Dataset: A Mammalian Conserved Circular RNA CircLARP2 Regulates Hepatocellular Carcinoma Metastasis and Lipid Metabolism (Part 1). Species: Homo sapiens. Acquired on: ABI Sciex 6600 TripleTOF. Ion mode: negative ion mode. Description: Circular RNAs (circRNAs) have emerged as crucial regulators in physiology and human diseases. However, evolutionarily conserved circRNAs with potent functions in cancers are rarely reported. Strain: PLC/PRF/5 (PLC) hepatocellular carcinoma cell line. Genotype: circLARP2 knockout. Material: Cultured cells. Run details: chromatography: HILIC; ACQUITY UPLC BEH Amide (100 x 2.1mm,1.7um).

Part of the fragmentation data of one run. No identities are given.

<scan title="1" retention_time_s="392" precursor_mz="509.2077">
<mz>74.0266 78.9589 101.0216 119.0322 164.0385 192.0817 200.0617 228.1039 244.0872 258.1021 258.1111 288.1206 315.0561 347.0558 352.1474 389.0347 449.1743 509.2016</mz>
<ab>25 25 25 25 25 50 25 100 25 50 50 25 25 25 25 50 50 50</ab>
</scan>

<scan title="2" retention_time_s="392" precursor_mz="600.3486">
<mz>193.0957 346.0435 374.8816 375.0775 520.2123 525.2625 556.2650 556.3148 600.3402</mz>
<ab>8 8 8 15 8 8 8 100 50</ab>
</scan>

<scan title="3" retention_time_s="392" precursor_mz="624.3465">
<mz>468.0526 506.2760 556.3148 556.3380 580.2771 580.3177 600.3264 607.3322 624.3448</mz>
<ab>6 6 19 6 6 19 13 6 100</ab>
</scan>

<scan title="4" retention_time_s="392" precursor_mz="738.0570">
<mz>542.9601 556.2982 582.3098 624.3343 635.0143 655.9980 656.0449 678.0289 708.3407</mz>
<ab>20 20 20 40 20 20 100 60 20</ab>
</scan>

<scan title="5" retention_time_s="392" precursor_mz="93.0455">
<mz>65.0137 93.0438</mz>
<ab>100 100</ab>
</scan>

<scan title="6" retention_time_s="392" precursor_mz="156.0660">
<mz>59.0158 60.0163 72.9941 95.0455 95.0537 95.9820</mz>
<ab>67 100 33 33 33 33</ab>
</scan>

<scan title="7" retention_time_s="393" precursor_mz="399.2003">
<mz>101.0258 112.0401 114.0570 136.0450 144.0744 154.0611 176.0437 195.0826 207.0843 212.0987 212.1089 225.1046 270.1543 283.1691 284.1252 325.1925</mz>
<ab>50 50 100 50 25 75 50 25 50 25 25 50 25 50 25 25</ab>
</scan>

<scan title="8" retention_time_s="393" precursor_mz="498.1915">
<mz>93.0438 119.0368 137.0383 154.0594 155.0586 156.0663 228.0997 321.1257 343.0883 343.1222 439.1916 469.1933</mz>
<ab>4 4 4 100 7 4 7 5 4 9 4 4</ab>
</scan>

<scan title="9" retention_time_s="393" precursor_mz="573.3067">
<mz>154.0594 241.1587 321.1232 343.1065 351.0988 463.3011 495.1332 499.3129 514.0835 543.2876 544.3033 573.3119</mz>
<ab>46 18 9 9 9 9 9 18 9 100 18 95</ab>
</scan>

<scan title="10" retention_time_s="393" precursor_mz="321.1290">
<mz>41.9969 59.0115 71.0150 78.9552 83.0101 89.0221 100.0382 101.0216 111.0222 119.0338 154.0647 176.0456</mz>
<ab>10 41 10 10 10 31 100 10 31 21 21 10</ab>
</scan>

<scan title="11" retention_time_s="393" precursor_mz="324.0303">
<mz>70.0308 86.0302 87.0078 99.0555 100.0382 100.0439 111.0118 116.0298 120.0062 143.0492 148.0020 154.0560 154.0664 204.0484 214.0432 239.1142</mz>
<ab>67 33 67 33 67 33 33 33 33 100 100 67 67 33 33 67</ab>
</scan>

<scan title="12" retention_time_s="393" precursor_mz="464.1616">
<mz>154.0560 176.0475 183.0836 235.9956 312.1226 317.1072 321.9876 329.1066 374.1286 404.1251 416.1419 434.1209 434.1590 434.1766 464.1577</mz>
<ab>33 33 33 33 33 33 67 67 67 67 67 33 33 33 100</ab>
</scan>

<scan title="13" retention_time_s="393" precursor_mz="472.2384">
<mz>58.0269 114.0540 115.0511 131.0472 145.0629 155.0464 176.0381 242.1505 283.1362 283.1504 312.2045 313.1512 324.1622 375.0695 410.2011 428.2010 428.2155 472.2451</mz>
<ab>16 16 66 33 66 16 33 33 33 16 16 49 16 33 33 33 66 100</ab>
</scan>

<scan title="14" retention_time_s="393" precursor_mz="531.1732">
<mz>89.0247 154.0595 188.0525 203.0521 242.1440 285.0545 351.0963 351.1305 354.2126 369.1282 410.1783 449.1894 471.1557 472.2299 473.2320 531.1758</mz>
<ab>10 10 10 10 10 21 21 21 10 10 10 10 10 10 10 100</ab>
</scan>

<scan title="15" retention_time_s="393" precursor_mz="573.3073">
<mz>148.0431 241.1588 351.1068 354.2523 375.0695 409.0579 409.0749 409.0863 463.2832 472.2329 494.2458 499.3006 531.1693 531.1790 543.2649 543.2911 555.2947 573.3054</mz>
<ab>8 8 17 8 17 8 8 8 8 8 8 8 17 8 34 100 17 70</ab>
</scan>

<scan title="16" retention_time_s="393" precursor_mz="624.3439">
<mz>176.0344 543.2747 543.3140 573.3054 573.3290 580.2943 580.3417 594.2896 622.4191 624.3346</mz>
<ab>6 12 12 24 12 12 12 6 6 100</ab>
</scan>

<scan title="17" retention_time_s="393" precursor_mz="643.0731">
<mz>305.0067 337.0252 357.9512 417.0080 531.0333 531.0592 531.0786 549.0839 573.3021 580.3112 599.3459 611.0086 624.3557</mz>
<ab>33 67 33 33 67 33 100 33 33 33 67 33 100</ab>
</scan>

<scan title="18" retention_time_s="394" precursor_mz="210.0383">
<mz>150.0243</mz>
<ab>100</ab>
</scan>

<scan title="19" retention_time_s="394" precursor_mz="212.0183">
<mz>80.0301 81.0439 93.0465 108.0575 110.0663 132.0512 137.0335 154.0629</mz>
<ab>20 20 100 20 20 20 60 80</ab>
</scan>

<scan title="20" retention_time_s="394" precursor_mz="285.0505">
<mz>154.0629 156.0120 184.1155</mz>
<ab>32 100 16</ab>
</scan>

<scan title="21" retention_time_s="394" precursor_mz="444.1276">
<mz>61.9873 87.0131 128.0279 129.0171 151.0017 154.0664 169.0232 176.0381 195.0906 200.0578 264.0505 267.0777 329.1550 337.9829 359.1671 381.0830 384.0402 387.9631</mz>
<ab>75 100 25 100 25 75 25 25 25 25 25 50 25 25 25 25 25 25</ab>
</scan>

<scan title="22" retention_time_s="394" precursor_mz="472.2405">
<mz>115.0511 131.0440 145.0663 154.0629 201.0986 242.1352 283.1385 313.1487 317.0547 347.0245 354.2047 391.0551 398.1897 398.2065 410.2068 428.2126 428.2330</mz>
<ab>50 25 100 25 25 25 25 50 25 25 50 25 75 25 50 75 50</ab>
</scan>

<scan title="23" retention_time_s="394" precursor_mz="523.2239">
<mz>115.0421 214.0781 258.1158 283.1432 302.1447 346.0227 378.1509 381.0748 422.1716 428.2039 434.0595 435.1756 435.1990 437.2269 472.2299 479.1775 479.2052 523.2198</mz>
<ab>25 100 50 50 50 25 25 25 50 25 25 75 50 25 50 50 75 50</ab>
</scan>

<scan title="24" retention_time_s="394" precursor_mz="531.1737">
<mz>119.0307 176.0400 182.0185 249.0628 351.0963 351.1121 369.1012 369.1174 375.0668 381.0254 431.0494 435.1668 449.1745 471.1526 487.0251 523.2262 523.2487 531.1693</mz>
<ab>11 11 11 11 32 21 11 11 11 11 11 11 21 32 21 11 11 100</ab>
</scan>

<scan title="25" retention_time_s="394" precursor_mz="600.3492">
<mz>154.0664 156.0646 351.1068 409.0749 468.1380 519.0562 525.2692 531.1467 531.1725 531.2891 532.2353 556.3217 569.3088 600.3474</mz>
<ab>15 15 30 30 15 15 15 15 15 15 15 100 15 45</ab>
</scan>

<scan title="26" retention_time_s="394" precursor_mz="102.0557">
<mz>42.0006</mz>
<ab>100</ab>
</scan>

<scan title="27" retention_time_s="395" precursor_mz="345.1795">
<mz>145.0966 154.0611 168.0781 214.0410 225.9824 315.1708</mz>
<ab>33 100 67 33 33 33</ab>
</scan>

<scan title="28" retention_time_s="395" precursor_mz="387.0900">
<mz>137.0318 150.0173 154.0611 163.9773 166.0494 168.0799 210.0328 246.0250 259.0284</mz>
<ab>12 12 100 12 12 12 46 12 12</ab>
</scan>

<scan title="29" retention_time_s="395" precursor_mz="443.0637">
<mz>61.9873 87.0025 129.0218 154.0559 166.0458 169.0085 210.0450 232.0190 353.0418 358.2089 381.0581 383.0438 383.0686 399.0816 401.0490 425.0576 443.0576</mz>
<ab>9 9 18 18 9 9 36 27 18 9 9 100 9 18 9 18 27</ab>
</scan>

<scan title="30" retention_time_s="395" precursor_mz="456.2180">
<mz>115.0480 118.0439 129.0202 145.0594 154.0629 190.0617 210.0328 212.0475 227.1118 269.1252 299.1187 375.0721 412.1812 426.2085 456.2179</mz>
<ab>25 25 25 50 50 25 25 25 25 50 25 50 25 50 100</ab>
</scan>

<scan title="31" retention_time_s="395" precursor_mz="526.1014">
<mz>78.9576 96.9647 111.0221 182.0184 188.0543 269.1275 323.0170 456.2179 456.2359 465.0327 483.0977 508.1684 526.1065</mz>
<ab>17 17 34 17 17 17 17 17 34 17 17 17 100</ab>
</scan>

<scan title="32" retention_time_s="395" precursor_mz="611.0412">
<mz>78.9526 111.0206 158.9177 188.0563 210.9971 253.0903 272.9537 287.0031 287.0150 288.0013 305.0188 305.0384 323.0321 366.9607 384.9796 498.9832 499.0272 611.0326</mz>
<ab>6 69 6 6 12 6 6 19 19 6 31 6 6 6 12 19 25 100</ab>
</scan>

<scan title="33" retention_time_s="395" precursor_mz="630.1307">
<mz>86.0223 111.0177 169.0267 170.0275 188.0505 189.0615 210.9950 305.0188 399.1714 401.1756 409.1543 431.1396 433.1288 433.1610 465.1267 499.0209 552.1566 630.1231</mz>
<ab>33 67 67 67 33 33 33 33 67 33 33 67 33 67 67 67 100 67</ab>
</scan>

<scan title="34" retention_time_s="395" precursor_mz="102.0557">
<mz>61.9917</mz>
<ab>100</ab>
</scan>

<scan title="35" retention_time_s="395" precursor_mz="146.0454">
<mz>102.0594</mz>
<ab>100</ab>
</scan>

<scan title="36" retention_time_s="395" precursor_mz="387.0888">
<mz>59.0115 93.0437 128.0310 136.0532 150.0173 150.0260 154.0629 166.0440 188.0543 191.9804 192.0272 210.0307 211.0828 259.9836</mz>
<ab>27 13 27 13 13 13 100 13 27 13 13 99 13 13</ab>
</scan>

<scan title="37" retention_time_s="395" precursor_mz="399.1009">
<mz>59.0115 99.0554 114.0510 115.0465 128.0358 136.0548 144.0677 146.0443 154.0629 170.0366 176.0418 188.0524 192.0194 195.0826 199.9861 207.0863 210.0348 212.1027</mz>
<ab>12 12 24 12 47 24 24 12 35 12 12 100 12 12 12 12 47 24</ab>
</scan>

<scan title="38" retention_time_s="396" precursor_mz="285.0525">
<mz>78.9576 102.0537 104.0607 152.0516 156.0101</mz>
<ab>20 20 20 20 100</ab>
</scan>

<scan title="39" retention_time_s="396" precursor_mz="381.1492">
<mz>59.0125 128.0341 156.0049 157.0632 170.0879 188.0639 294.0780 337.1153 343.1169</mz>
<ab>60 20 40 100 20 20 20 20 20</ab>
</scan>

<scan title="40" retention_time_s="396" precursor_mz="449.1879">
<mz>59.0071 89.0220 100.0438 101.0682 154.0576 167.0740 176.0455 184.1039 192.0739 210.0857 228.0996 264.0618 389.0069 449.1832</mz>
<ab>18 18 35 18 18 18 18 18 18 35 100 18 18 89</ab>
</scan>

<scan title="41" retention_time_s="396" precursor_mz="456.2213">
<mz>59.0093 115.0510 118.0439 145.0611 154.0594 170.0824 185.0565 190.0636 195.0865 212.0475 228.0996 229.0918 269.1367 295.1006 340.1820 340.2105 382.2110 449.1862</mz>
<ab>50 50 50 50 100 50 50 50 100 100 100 50 50 50 50 50 50 100</ab>
</scan>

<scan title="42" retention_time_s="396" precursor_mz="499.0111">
<mz>74.0254 111.0177 154.0576 155.0586 174.9770 176.0380 183.0701 211.0073 228.0911 241.1260 269.1113 272.9537 323.0170 343.1065 344.1327 356.1535 439.1827 469.2024</mz>
<ab>14 41 55 28 28 14 14 28 14 14 14 14 14 14 14 14 41 100</ab>
</scan>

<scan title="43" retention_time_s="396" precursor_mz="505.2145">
<mz>59.0179 89.0260 100.0368 101.0286 119.0353 134.0463 142.0593 153.0686 154.0576 155.0463 155.0603 160.0693 210.1224 240.1320 284.1228 284.1323 469.1902 505.2110</mz>
<ab>37 37 56 37 75 19 19 19 19 19 19 56 56 37 37 37 37 100</ab>
</scan>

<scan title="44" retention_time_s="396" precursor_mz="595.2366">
<mz>119.0383 134.0479 154.0629 160.0551 197.0896 210.1244 284.1346 356.0235 409.0690 418.1821 440.1432 440.1638 440.1962 460.0826 505.1858 505.2363</mz>
<ab>11 11 100 11 33 11 22 11 11 83 11 33 11 22 11 11</ab>
</scan>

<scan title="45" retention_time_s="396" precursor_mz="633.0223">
<mz>111.0191 154.0611 305.0188 327.0042 406.9516 409.0661 418.1591 418.1821 440.1609 498.9989 520.9752 520.9977 561.0740 572.9720 590.0151 595.2795 633.0152</mz>
<ab>10 15 5 10 5 5 5 10 5 5 10 10 5 5 5 5 100</ab>
</scan>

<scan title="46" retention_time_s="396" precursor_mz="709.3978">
<mz>160.0587 305.0139 489.2072 489.2227 624.3412 631.1393 633.0328 679.3685 679.3905 680.3944 691.3901 707.1668 709.3918</mz>
<ab>3 5 5 3 3 3 5 3 3 3 5 3 100</ab>
</scan>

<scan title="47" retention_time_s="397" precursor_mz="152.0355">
<mz>122.0342</mz>
<ab>100</ab>
</scan>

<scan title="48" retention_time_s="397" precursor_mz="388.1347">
<mz>59.0115 74.0230 149.0808 154.0663 167.0922 195.0394 211.0889</mz>
<ab>20 20 20 60 40 20 100</ab>
</scan>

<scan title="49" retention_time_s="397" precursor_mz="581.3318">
<mz>96.0082 127.0471 134.0447 153.0651 154.0663 179.0467 181.1039 202.0560 224.0601 225.0856 265.0834 299.0895 307.1034 325.1190 339.1643 339.1721 355.2312 581.3336</mz>
<ab>9 4 4 4 4 17 9 4 4 9 4 13 13 9 13 9 9 100</ab>
</scan>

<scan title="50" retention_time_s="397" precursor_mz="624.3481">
<mz>154.0629 181.1001 213.1210 225.0834 403.1819 549.2943 580.2635 580.3380 581.3234 581.3674 582.3199 582.3402 607.3079</mz>
<ab>20 20 20 20 20 40 20 100 80 20 20 20 20</ab>
</scan>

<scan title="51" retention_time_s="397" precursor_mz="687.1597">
<mz>143.0441 169.0285 170.0256 203.0139 208.9975 285.0425 332.0725 359.0311 399.1573 399.1686 433.1609 434.1500 467.1410 511.1089 511.1311 609.1722 624.3552 643.1486</mz>
<ab>40 60 20 20 20 20 20 20 40 40 100 40 40 40 40 100 80 40</ab>
</scan>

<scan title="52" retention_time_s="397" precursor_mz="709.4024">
<mz>268.1211 399.1517 401.0630 433.1405 433.1668 437.2531 467.1319 489.2041 489.2165 580.3210 609.1584 609.1896 620.3556 624.3307 631.1746 679.3795 679.4271 709.3993</mz>
<ab>1 1 1 3 1 1 1 1 1 1 1 1 1 3 3 4 3 100</ab>
</scan>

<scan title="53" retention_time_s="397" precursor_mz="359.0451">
<mz>59.0104 74.0217 100.0395 119.0521 122.0170 124.0431 168.0252 211.0786 239.0097 243.1418 272.0930 341.0299 359.0443</mz>
<ab>3 3 9 7 3 3 100 3 5 3 13 3 31</ab>
</scan>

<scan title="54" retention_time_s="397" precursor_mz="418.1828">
<mz>54.0369 55.0174 58.0300 59.0158 71.0125 83.0138 89.0299 99.0526 100.0452 101.0243 119.0337 153.1137 160.0568 173.0529 173.0658 179.0805 197.0974 418.1819</mz>
<ab>9 2 2 40 4 4 11 2 44 35 18 4 4 4 4 9 100 11</ab>
</scan>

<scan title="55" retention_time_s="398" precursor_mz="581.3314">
<mz>96.0081 127.0502 128.0357 153.0650 179.0504 197.0540 202.0739 224.0642 225.0812 281.1250 299.0820 307.1081 325.1061 325.1213 355.2284 359.0363 375.0147 581.3299</mz>
<ab>16 16 8 12 50 8 12 8 12 8 20 16 20 16 8 12 33 100</ab>
</scan>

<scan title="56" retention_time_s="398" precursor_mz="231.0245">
<mz>41.9978 61.9884 71.0113 73.0397 74.0217 81.0476 88.0383 97.0366 101.0215 101.0695 102.0579 110.0736 115.0073 115.0480 128.0373 132.0285 146.0442 154.0610</mz>
<ab>5 47 11 32 11 11 16 11 5 11 100 22 11 27 27 11 16 11</ab>
</scan>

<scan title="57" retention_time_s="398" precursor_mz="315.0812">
<mz>102.0537 128.0357 146.0476 168.0252</mz>
<ab>33 40 100 38</ab>
</scan>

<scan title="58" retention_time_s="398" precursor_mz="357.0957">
<mz>59.0125 102.0565 128.0341 140.0317 146.0476 154.0314 168.0270 170.0603 188.0677</mz>
<ab>6 21 40 4 100 4 32 10 14</ab>
</scan>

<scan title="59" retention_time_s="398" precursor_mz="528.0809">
<mz>102.0565 128.0357 145.0932 146.0459 168.0270 215.1606 257.1704 301.1560 337.0429 359.0469</mz>
<ab>5 8 3 100 14 3 3 5 5 36</ab>
</scan>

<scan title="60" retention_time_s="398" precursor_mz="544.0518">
<mz>102.0523 128.0309 146.0510 290.0867 301.1462 323.1330 337.0455 352.9941 353.0284 354.0350 359.0416 367.1678 375.0174 500.2361 500.2770</mz>
<ab>8 4 100 4 8 4 8 4 19 4 36 4 4 4 4</ab>
</scan>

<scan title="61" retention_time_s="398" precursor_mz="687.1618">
<mz>102.0537 143.0474 146.0442 169.0248 170.0274 203.0138 208.9893 209.0035 353.0231 359.0309 399.1712 433.1490 433.1783 465.1143 465.1294 511.1182 609.1858 687.1547</mz>
<ab>9 9 27 45 9 18 9 27 18 18 27 100 36 18 18 27 36 90</ab>
</scan>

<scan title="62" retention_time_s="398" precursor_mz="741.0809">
<mz>146.0392 169.0284 170.0402 209.0055 286.1418 357.9242 359.0416 360.0327 399.1656 433.1432 433.1695 465.1173 465.1324 511.1277 550.0847 572.0203 594.0251 687.1290</mz>
<ab>3 3 3 3 3 6 100 6 3 3 3 6 3 3 3 3 3 3</ab>
</scan>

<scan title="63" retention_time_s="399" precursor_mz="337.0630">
<mz>102.0537 128.0325 146.0459 168.0306 189.9860</mz>
<ab>27 59 100 12 3</ab>
</scan>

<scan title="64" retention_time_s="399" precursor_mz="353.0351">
<mz>100.0381 102.0579 128.0325 143.0423 146.0476 168.0233 181.9728 190.0267 251.9848 288.9940 316.9992 335.0080 335.0234 353.0363</mz>
<ab>4 51 53 4 100 12 4 4 4 4 4 8 4 16</ab>
</scan>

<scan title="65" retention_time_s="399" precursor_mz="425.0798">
<mz>83.0650 86.0262 96.9411 99.0540 106.0004 124.0368 127.0518 130.0484 143.0524 168.0233 171.0421 174.0302 177.0423 215.0679 247.0353 249.0580 272.0929 359.0388</mz>
<ab>10 20 10 20 20 10 20 10 30 67 52 20 20 100 20 50 30 30</ab>
</scan>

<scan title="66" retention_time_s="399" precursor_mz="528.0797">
<mz>102.0565 128.0372 146.0459 147.0512 168.0288 171.0384 337.0506 359.0415</mz>
<ab>15 9 100 4 4 5 5 45</ab>
</scan>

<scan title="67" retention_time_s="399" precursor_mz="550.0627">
<mz>128.0309 145.0627 146.0476 168.0197 168.0306 174.0432 285.1111 311.1324 329.1443 353.0231 357.9162 359.0388 381.0112 381.0907 403.0039 550.0549</mz>
<ab>4 4 10 4 4 6 4 4 10 4 4 100 4 4 4 28</ab>
</scan>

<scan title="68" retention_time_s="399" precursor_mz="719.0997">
<mz>128.0341 146.0527 168.0288 174.0395 329.1443 337.0635 337.0867 359.0388 381.0139 550.0516 550.0747 550.2065 550.2394 551.0572 631.2554 675.3052 701.0515 701.0925</mz>
<ab>9 42 9 17 9 100 9 26 9 92 69 9 9 9 17 26 9 9</ab>
</scan>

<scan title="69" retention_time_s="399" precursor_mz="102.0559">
<mz>102.0537</mz>
<ab>100</ab>
</scan>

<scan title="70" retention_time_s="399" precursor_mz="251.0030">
<mz>42.9999 85.0321 101.0017 101.0187 101.0271 101.0342 111.0265 120.9762 129.0201 138.9861 144.9967 155.0165 160.9629 160.9754 170.9704 188.9880 189.9821 232.9915</mz>
<ab>13 9 4 9 13 4 9 4 13 4 4 9 4 4 4 100 4 9</ab>
</scan>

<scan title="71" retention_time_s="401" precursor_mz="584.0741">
<mz>88.0410 114.0225 115.0014 130.0486 174.0396 175.0384 196.0239 361.0042 371.0663 387.0363 409.0094 415.0361 416.0214 540.3081</mz>
<ab>5 6 5 3 100 3 3 3 3 17 3 11 3 3</ab>
</scan>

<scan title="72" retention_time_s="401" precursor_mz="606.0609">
<mz>114.0195 174.0415 261.1314 371.0663 373.0258 373.0421 385.1534 387.0419 387.0640 397.0100 409.0151 415.0275 416.0157 431.0055 431.0318 450.9540 491.0147 561.2340</mz>
<ab>4 22 4 4 8 4 4 26 4 4 12 100 4 29 8 4 4 12</ab>
</scan>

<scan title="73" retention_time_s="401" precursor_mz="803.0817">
<mz>174.0452 387.0197 415.0361 448.0078 561.2340 606.0656 606.2869 606.3112 606.3215 607.0622 627.9876 628.0298 634.0269 634.0552 655.9874 742.9839 759.3703 803.0820</mz>
<ab>100 4 13 4 4 32 13 9 13 9 4 9 13 17 4 4 4 57</ab>
</scan>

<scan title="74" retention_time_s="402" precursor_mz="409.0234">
<mz>59.0125 88.0423 89.0206 93.0437 96.0150 100.0620 112.0341 113.0298 114.0179 115.0058 116.0327 130.0468 156.0311 174.0413 218.0579 231.0610 232.0574 409.0204</mz>
<ab>18 44 9 9 9 9 9 9 35 9 18 18 18 100 18 26 18 18</ab>
</scan>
